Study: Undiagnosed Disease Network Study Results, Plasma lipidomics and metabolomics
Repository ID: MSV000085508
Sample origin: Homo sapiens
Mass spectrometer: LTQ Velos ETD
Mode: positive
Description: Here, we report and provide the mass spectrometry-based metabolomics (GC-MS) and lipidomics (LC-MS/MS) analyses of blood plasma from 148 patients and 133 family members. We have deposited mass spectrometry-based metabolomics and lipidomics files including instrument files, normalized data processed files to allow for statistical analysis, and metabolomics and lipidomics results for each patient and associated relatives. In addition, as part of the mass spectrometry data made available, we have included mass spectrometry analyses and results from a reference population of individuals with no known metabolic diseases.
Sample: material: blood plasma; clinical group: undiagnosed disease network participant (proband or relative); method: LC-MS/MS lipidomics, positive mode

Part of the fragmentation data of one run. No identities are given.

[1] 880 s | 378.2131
99.1301|45.3; 111.1122|26.3; 113.0789|30.4; 115.1416|32.4; 123.1253|18.1; 125.1211|11.1; 131.0421|8.9; 142.1691|8.8; 157.1373|34.3; 231.2637|11.6; 248.2544|37.5; 290.3208|11.4; 318.2334|16.8; 319.2906|12.1; 334.3735|10.6; 343.3393|10.5; 360.2792|100.0; 361.2903|88.7

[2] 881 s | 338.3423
95.1218|2.1; 97.1013|2.2; 111.1023|2.1; 149.1581|2.9; 163.1542|2.5; 170.1476|2.5; 177.1476|2.4; 198.2256|3.5; 212.2288|3.4; 226.2777|3.9; 240.2632|4.3; 254.2892|5.0; 268.2774|4.9; 282.2967|3.6; 303.3541|48.5; 320.3481|3.1; 321.3763|100.0; 338.3393|56.1

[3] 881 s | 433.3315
99.1364|18.8; 127.1042|83.1; 141.1356|74.8; 149.0537|11.1; 275.0908|89.2; 289.0967|100.0; 293.2327|26.7; 307.1889|25.9; 322.8911|4.2; 373.1146|3.8; 375.2848|5.1; 389.2170|4.3; 397.3037|4.7; 398.2108|4.6; 415.3695|27.6; 416.2574|29.7; 424.8068|4.4; 433.3354|63.3

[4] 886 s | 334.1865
99.0469|13.4; 101.1333|12.3; 111.0691|10.9; 113.0175|18.2; 115.1488|15.9; 123.1146|15.5; 131.0899|11.8; 149.1780|10.7; 157.1733|22.5; 167.1954|9.1; 169.0390|17.2; 171.1735|26.6; 215.0806|12.8; 274.2763|13.1; 276.2622|8.2; 298.2743|8.0; 316.1888|63.5; 317.1578|100.0

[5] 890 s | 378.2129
97.0340|24.2; 99.0575|21.9; 101.1070|13.7; 113.0896|16.2; 115.0637|20.2; 123.0894|14.1; 137.0689|6.3; 141.0523|10.9; 157.1144|25.0; 231.2328|6.9; 248.1865|16.9; 318.0911|11.6; 342.2977|9.1; 343.1403|10.1; 359.4229|9.9; 360.2763|32.1; 361.1656|33.1; 378.2139|100.0

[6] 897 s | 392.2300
95.0016|10.2; 99.0257|10.6; 113.1549|65.3; 114.1138|14.5; 149.0694|95.6; 149.9933|59.0; 157.1853|26.2; 166.9848|21.6; 257.1065|10.6; 262.1548|30.8; 279.1020|45.8; 280.2149|100.0; 329.2365|10.8; 332.1320|10.4; 356.3627|14.8; 357.2554|24.2; 374.1490|72.3; 375.2307|84.0

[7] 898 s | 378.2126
97.1276|39.5; 99.1362|39.5; 101.1047|23.1; 111.0629|22.0; 113.0423|33.5; 115.1469|37.1; 123.1324|27.9; 141.1575|26.9; 155.0619|13.8; 157.1842|32.5; 191.2098|11.8; 231.2067|11.3; 248.2702|15.8; 318.1954|13.1; 342.2429|14.3; 343.2399|15.7; 360.2103|100.0; 361.2105|72.9

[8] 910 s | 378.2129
95.1322|16.3; 97.0500|35.0; 99.1061|52.3; 101.1051|28.6; 111.1047|22.7; 113.1294|27.5; 141.1126|31.7; 154.9819|13.5; 157.1162|33.4; 195.1508|12.5; 231.2398|9.9; 248.1273|35.0; 318.2992|15.4; 327.1836|12.6; 342.2563|14.7; 343.2081|23.1; 360.2705|100.0; 361.3068|69.9

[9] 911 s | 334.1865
101.0920|29.3; 109.0721|19.6; 113.1310|29.6; 115.1135|25.7; 123.1373|13.8; 127.1590|12.4; 149.0342|18.3; 157.1691|17.0; 167.0689|33.1; 169.1428|38.7; 171.0521|36.6; 215.1491|17.0; 274.1672|20.3; 275.0908|12.8; 298.2503|13.8; 299.1569|24.6; 316.2704|77.1; 317.2296|100.0

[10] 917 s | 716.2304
149.0450|10.8; 184.0737|3.1; 221.0849|3.6; 223.0635|11.0; 225.0431|9.3; 237.0796|60.3; 267.0000|11.5; 281.0513|24.8; 285.0097|20.5; 299.0621|19.8; 341.0183|42.4; 355.0706|100.0; 359.0289|34.6; 371.1016|5.3; 415.0300|3.0; 429.0889|16.0; 532.4626|3.0; 656.4442|2.2

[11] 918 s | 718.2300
297.1306|4.2; 357.1422|6.5; 371.1133|8.9; 372.1243|7.8; 373.1568|10.6; 429.1131|13.6; 430.1120|12.6; 431.0840|25.6; 445.1462|10.2; 446.1762|9.3; 447.1089|20.2; 521.1932|4.4; 653.1134|9.9; 667.6005|5.9; 669.0734|100.0; 683.2028|38.9; 700.5895|6.2; 701.4479|5.3

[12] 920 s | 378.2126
97.0808|33.6; 99.0593|61.4; 111.1381|17.7; 115.1519|47.3; 123.0405|30.9; 131.1378|9.4; 141.1183|28.5; 142.1537|19.6; 157.1048|46.8; 195.0468|11.5; 231.1721|13.2; 248.2139|34.6; 290.2156|14.5; 318.1946|22.9; 342.3611|11.4; 343.2902|12.4; 360.3119|100.0; 361.2173|67.2

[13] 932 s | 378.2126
85.0788|13.4; 99.0544|46.0; 107.1275|10.5; 109.1298|10.0; 111.1432|20.9; 113.1081|29.7; 115.1276|43.1; 123.0768|35.5; 140.9728|12.7; 157.0854|38.9; 181.1803|11.9; 248.1389|38.7; 274.1450|10.3; 318.2346|34.5; 320.2769|10.8; 343.3159|25.2; 360.2467|99.9; 361.2149|100.0

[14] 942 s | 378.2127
97.0801|51.3; 99.0913|68.9; 101.0676|40.1; 113.0609|34.9; 115.1317|42.8; 123.0837|47.6; 141.0621|26.3; 157.1653|54.0; 191.0910|16.0; 248.2156|28.1; 318.1628|20.4; 320.2727|22.1; 334.2048|14.1; 343.2336|28.8; 359.3615|17.8; 360.2801|100.0; 361.2747|83.4; 369.1211|19.8

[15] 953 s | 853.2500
283.0236|6.1; 355.1012|7.6; 356.0585|9.7; 357.0836|12.8; 358.0760|7.0; 372.2390|3.8; 373.1823|5.0; 446.0922|8.3; 447.1365|5.6; 448.1448|5.4; 504.2412|4.7; 505.2215|6.1; 506.1753|7.3; 522.1137|4.3; 580.2515|5.2; 816.3009|5.8; 817.4011|24.9; 818.2292|100.0

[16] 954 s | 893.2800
421.3599|20.8; 445.3475|19.7; 475.2692|33.1; 506.4445|17.5; 573.4237|17.6; 575.3049|22.0; 607.4833|100.0; 669.9263|20.9; 731.7054|17.2; 763.5038|73.4; 803.5430|17.4; 808.4124|17.7; 833.4994|47.5; 835.8121|18.0; 846.7438|25.0; 863.6404|29.8; 875.3907|56.4; 876.1685|18.8

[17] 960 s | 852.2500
355.1786|17.1; 356.1046|13.6; 357.0483|10.6; 371.1317|5.2; 373.1653|4.4; 429.1434|5.5; 431.0475|4.5; 445.1218|3.2; 446.1995|7.0; 447.2209|8.3; 505.1385|6.6; 579.1505|6.0; 792.6314|8.3; 793.5851|8.5; 801.0934|5.0; 816.2488|22.9; 817.1922|100.0; 834.5436|4.6

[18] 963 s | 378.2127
97.1087|43.7; 109.0877|12.2; 113.1453|39.6; 115.1268|39.3; 123.1513|38.9; 141.1068|23.0; 157.1028|46.5; 171.1045|15.6; 231.1089|14.2; 248.1209|48.1; 318.1872|22.1; 320.3774|20.4; 342.4041|17.9; 343.2303|21.6; 349.4012|28.1; 358.4366|13.2; 360.2533|86.7; 361.2202|100.0

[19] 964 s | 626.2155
123.0593|17.0; 123.8994|19.0; 149.0443|28.4; 261.0566|15.3; 275.1692|17.3; 281.0515|100.0; 299.0624|51.2; 309.0626|18.6; 393.8984|17.6; 503.5260|19.8; 518.5031|20.5; 541.6888|16.6; 553.1031|19.5; 575.4830|18.0; 607.4203|20.6; 608.5754|17.1

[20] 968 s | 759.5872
184.0468|7.1; 281.0991|8.8; 282.0516|6.3; 429.3101|5.2; 503.2570|5.0; 504.1381|13.4; 618.8937|14.2; 619.6157|5.1; 629.4207|16.4; 635.6238|6.8; 699.5132|11.3; 700.5223|27.1; 701.5397|10.6; 729.5627|12.7; 741.4959|35.8; 742.5969|16.0; 747.7655|4.9; 759.5863|100.0

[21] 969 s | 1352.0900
658.6122|2.1; 675.6589|82.5; 676.6339|100.0; 677.6116|32.6; 689.6229|3.9; 690.6557|6.0; 858.1227|6.2; 858.7640|48.3; 859.7148|88.4; 860.7277|33.7

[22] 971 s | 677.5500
184.0812|100.0; 185.0484|31.9; 186.0673|13.5; 658.6246|2.1; 659.6206|12.9

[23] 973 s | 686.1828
149.0451|2.4; 207.0329|4.7; 223.0641|50.2; 225.0434|14.8; 266.9996|7.5; 281.0515|48.2; 285.0100|16.8; 297.0828|5.0; 299.0623|34.0; 341.0187|12.3; 355.0707|100.0; 359.0291|9.5; 371.1018|4.0; 429.0893|15.8

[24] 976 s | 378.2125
95.1069|20.6; 97.1065|36.4; 99.0814|84.8; 101.0907|28.5; 111.0284|47.7; 113.1295|53.7; 123.1377|30.5; 137.1311|14.8; 155.1566|18.7; 157.0692|53.9; 159.0781|13.7; 231.1303|17.6; 248.2361|67.0; 318.1651|18.6; 343.3184|27.2; 355.2030|14.7; 360.2673|100.0; 361.1401|60.2

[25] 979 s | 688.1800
184.0736|100.0; 223.0638|37.7; 224.0645|5.1; 225.0583|12.5; 281.0512|23.4; 282.0529|10.9; 283.0486|18.1; 285.0094|9.5; 299.0621|19.4; 300.0634|5.4; 301.0596|14.2; 341.0178|6.1; 343.0164|6.6; 355.0706|42.6; 356.0708|18.5; 357.0682|47.6; 429.0885|5.0; 431.0883|10.2

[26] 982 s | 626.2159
149.0450|6.4; 207.0322|3.4; 223.0639|34.4; 225.0434|13.5; 266.9989|11.3; 281.0514|31.5; 285.0099|30.8; 297.0833|3.7; 299.0620|25.1; 341.0180|19.3; 355.0705|100.0; 359.0288|17.0; 371.1009|5.2; 429.0891|5.3

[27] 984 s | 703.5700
184.0626|100.0; 185.0567|25.4; 186.0277|8.6; 684.6259|5.8; 685.6116|11.9

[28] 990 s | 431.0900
147.0659|7.9; 149.0451|33.4; 150.0437|4.5; 151.0417|11.5; 167.0556|4.5; 225.0434|3.6; 227.0406|3.0; 311.2948|12.3; 312.2981|2.9; 326.9841|7.2; 341.0186|22.0; 342.0186|25.7; 343.0161|100.0; 359.0287|16.4; 360.0297|19.6; 361.0268|81.9; 431.0868|10.1

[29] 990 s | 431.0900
311.3250|3.9; 341.0380|17.9; 342.0574|19.7; 343.0367|100.0; 358.9729|2.4; 360.0366|2.4; 360.9972|12.6

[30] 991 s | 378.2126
93.1118|12.5; 99.0773|55.2; 101.0702|23.7; 109.0673|11.6; 113.0553|34.7; 115.1075|44.3; 123.0288|13.4; 137.1400|12.5; 139.1542|12.8; 157.0726|61.5; 231.1708|17.6; 248.1653|32.0; 318.2118|20.8; 343.2628|13.5; 360.2721|100.0; 361.2106|67.0; 369.0380|16.0; 369.9174|15.1

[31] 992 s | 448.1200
149.0228|9.3; 149.0451|27.2; 151.0418|16.7; 293.1267|6.3; 304.3161|6.0; 309.7450|5.6; 342.0164|24.2; 343.0152|46.9; 344.0164|100.0; 360.0310|18.8; 361.0266|37.2; 362.0268|92.6; 397.7209|6.9; 432.0899|11.2

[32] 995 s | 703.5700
184.0647|100.0; 185.0371|27.3; 186.0163|9.9; 684.5867|3.8; 685.5660|12.5; 686.4631|2.1

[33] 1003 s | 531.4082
111.0937|9.2; 125.1145|2.9; 167.1461|5.1; 185.1552|4.7; 273.1442|43.6; 291.1369|33.4; 345.1748|100.0; 345.8569|3.2; 513.3143|61.2

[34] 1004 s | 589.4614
267.0386|7.9; 269.1601|6.8; 329.2572|9.8; 389.2309|7.1; 399.0677|10.1; 403.1118|7.4; 429.2075|14.0; 459.3386|28.2; 461.3496|9.4; 475.3423|6.7; 512.5637|8.2; 515.3675|9.6; 529.2006|14.5; 531.4109|100.0; 553.4105|6.5; 570.7516|12.0; 571.3968|62.2; 572.3374|18.9

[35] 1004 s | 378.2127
97.0439|63.5; 99.0721|72.4; 101.0878|30.7; 113.0528|29.2; 115.0489|53.8; 127.1423|11.1; 139.1518|13.8; 141.1520|40.6; 142.1743|15.2; 157.0477|42.7; 248.2279|43.2; 281.0016|12.0; 316.3928|12.3; 318.2443|13.6; 319.1758|11.8; 343.2458|20.3; 360.2429|88.0; 361.1942|100.0

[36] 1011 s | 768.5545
184.0073|100.0; 585.5009|2.1; 709.4358|52.9; 751.5037|2.1; 768.5624|11.4

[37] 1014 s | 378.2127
97.0275|23.9; 99.1369|44.2; 101.1395|23.8; 111.1354|21.9; 113.0743|37.5; 115.0660|32.9; 123.1300|16.9; 141.1262|26.3; 151.1326|14.5; 157.1277|31.3; 195.2034|9.8; 248.1719|28.3; 318.0732|10.4; 333.9716|11.3; 342.1510|12.8; 343.2626|9.6; 360.2540|100.0; 361.2578|56.7

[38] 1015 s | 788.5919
99.0111|3.6; 104.1061|3.9; 132.0422|3.5; 150.0775|3.4; 184.0735|100.0; 209.7616|3.4; 262.2541|5.1; 450.2963|5.3; 502.3297|10.4; 508.3368|5.5; 546.8052|3.7; 556.8149|3.4; 649.0606|4.1; 655.5283|5.1; 696.1337|3.7; 730.6606|3.7

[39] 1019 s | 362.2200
99.0047|15.7; 101.0620|8.3; 111.0706|7.7; 113.1338|10.9; 115.0966|7.0; 157.1229|13.9; 181.1483|5.7; 232.2147|3.8; 243.2064|3.7; 302.1717|7.2; 303.2204|4.7; 311.2167|5.1; 317.3011|3.7; 326.1956|5.3; 327.1118|8.8; 334.3882|3.9; 344.3185|34.8; 345.2019|100.0

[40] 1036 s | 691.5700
125.0000|3.3; 184.0736|100.0; 185.0772|27.8; 186.0779|12.7

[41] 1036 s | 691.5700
184.0700|100.0; 185.0680|28.3; 186.0591|10.7; 672.7147|2.8; 673.6566|12.6

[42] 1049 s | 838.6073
184.1873|2.6; 404.3349|2.3; 502.4358|3.0; 524.3250|2.4; 528.4264|2.2; 565.0690|2.1; 653.0479|3.3; 653.6924|71.7; 655.4550|2.9; 707.5085|2.1; 710.3264|2.9; 778.6949|9.4; 779.6021|8.9; 780.6912|100.0; 795.3835|2.2; 802.7043|3.3; 803.6525|2.9; 820.5894|2.2

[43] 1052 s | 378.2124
97.1091|58.6; 99.0009|47.5; 111.1113|28.3; 113.1128|43.5; 115.0837|33.9; 123.0643|25.8; 137.1809|10.8; 141.1586|32.7; 157.1624|34.7; 159.1003|13.3; 197.2239|10.3; 223.1994|15.7; 248.2128|32.7; 318.2382|17.4; 342.3990|16.7; 343.2312|13.8; 360.2718|100.0; 361.2020|66.6

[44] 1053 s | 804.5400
146.9820|33.3; 147.9854|2.2; 184.0736|14.3; 313.2746|2.6; 314.2778|2.2; 488.2255|2.1; 598.4922|12.7; 599.4959|5.1; 619.4708|17.4; 620.4739|100.0; 621.4771|44.9; 743.4613|3.2; 744.4664|41.3; 745.4705|22.1; 804.5438|11.2

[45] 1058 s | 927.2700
355.1087|12.7; 356.1479|11.8; 357.0726|11.6; 358.2496|5.6; 371.1759|7.3; 372.1850|8.5; 373.1230|6.1; 429.0921|17.3; 430.0846|17.7; 431.1117|20.1; 432.1664|11.0; 446.1489|6.8; 447.1369|4.3; 448.2064|6.3; 782.6061|7.4; 890.5740|8.8; 891.6129|21.2; 892.2903|100.0

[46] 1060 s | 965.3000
503.1260|30.2; 684.4482|29.6; 691.5915|20.2; 778.8239|17.8; 782.6976|100.0; 783.6218|16.0; 804.6830|58.4; 805.6528|41.9; 806.7551|56.3; 833.7670|51.2; 835.5482|16.3; 877.7060|19.8; 880.7642|64.3; 882.6448|19.3; 883.7695|21.4; 905.6853|46.0; 920.7361|17.2; 949.0195|18.7

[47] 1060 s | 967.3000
381.2924|26.2; 497.5322|29.7; 637.4466|26.9; 679.5959|30.4; 687.4647|43.4; 728.8920|28.3; 756.7571|57.5; 782.8197|66.2; 783.8209|100.0; 784.8486|45.2; 804.6083|38.7; 805.6743|28.7; 806.6787|34.2; 908.6730|34.4; 922.7379|73.5; 923.5366|74.0; 944.8026|41.1; 949.6393|38.9

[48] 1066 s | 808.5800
184.0576|100.0; 185.0265|9.2; 624.5020|3.7; 747.5016|8.9; 748.5023|45.2; 749.5880|10.2

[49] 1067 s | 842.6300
502.4094|8.7; 562.3232|2.8; 659.4955|9.2; 746.5578|2.2; 771.5660|3.4; 782.5485|2.5; 783.6039|24.3; 784.6126|63.6; 793.7014|3.7; 804.6411|100.0; 805.5748|33.8; 824.6498|2.9

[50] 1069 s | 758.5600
184.0392|100.0; 185.0249|25.6; 186.0304|10.2

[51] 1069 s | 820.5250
162.9559|100.0; 184.0736|22.6; 185.0776|4.1; 319.1952|6.8; 542.2903|3.0; 599.5044|16.6; 637.4592|4.4; 761.4508|50.2; 820.5209|21.2

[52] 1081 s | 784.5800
184.0912|100.0; 185.0393|18.1; 186.0614|4.0; 724.6163|6.0; 725.5415|6.8

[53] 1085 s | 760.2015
124.9998|3.6; 149.0452|3.3; 184.0736|100.0; 185.0773|29.7; 186.0779|22.2; 207.0325|3.9; 223.0638|39.0; 225.0431|12.2; 266.9998|11.6; 281.0514|37.9; 285.0099|22.5; 297.0828|3.6; 299.0620|28.9; 341.0180|11.4; 355.0704|90.3; 359.0285|8.9; 371.1014|5.5; 429.0887|9.7

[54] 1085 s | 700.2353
120.9662|38.7; 149.0445|6.4; 164.0085|70.4; 223.0640|14.4; 225.0441|4.5; 266.9984|12.0; 281.0513|28.4; 285.0096|33.4; 298.1568|3.5; 299.0629|19.8; 355.0706|100.0; 371.0983|4.5; 535.4710|4.8; 536.4765|50.3; 537.4792|15.4; 558.4575|50.3; 559.4608|13.5; 656.4384|9.3

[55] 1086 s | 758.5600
184.0736|100.0; 185.0772|22.4; 186.0779|10.2; 758.5663|2.4

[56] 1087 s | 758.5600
184.0380|100.0; 185.0433|25.6; 186.0267|7.7

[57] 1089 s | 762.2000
120.9661|37.3; 164.0086|57.4; 184.0738|50.8; 223.0641|69.7; 224.0639|15.6; 225.0476|23.5; 266.9990|15.5; 281.0514|60.4; 282.0515|16.0; 283.0487|24.3; 285.0102|33.5; 299.0618|44.6; 301.0598|16.8; 355.0705|99.0; 356.0708|46.1; 357.0680|80.6; 599.5036|58.6; 621.4861|100.0

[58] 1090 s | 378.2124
97.0938|32.2; 99.0613|64.3; 101.1166|14.8; 111.1071|22.9; 113.1313|29.8; 114.1186|12.3; 115.0108|44.9; 123.1503|29.5; 131.0771|11.3; 141.0603|27.1; 155.1201|13.4; 157.0904|37.8; 248.1607|22.0; 318.1190|36.9; 327.2809|13.9; 343.2192|20.0; 360.2902|93.8; 361.2703|100.0

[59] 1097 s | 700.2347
120.9662|4.4; 149.0450|7.4; 164.0084|5.8; 184.0738|4.0; 223.0639|20.2; 225.0432|7.5; 266.9991|11.3; 281.0515|29.4; 285.0099|23.4; 297.0815|3.7; 299.0620|19.9; 341.0182|27.1; 355.0704|100.0; 359.0290|22.1; 371.1016|6.2; 429.0878|8.3; 536.4758|5.8; 558.4570|4.1

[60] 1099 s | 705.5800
184.0735|100.0; 185.0770|25.6; 186.0777|10.3
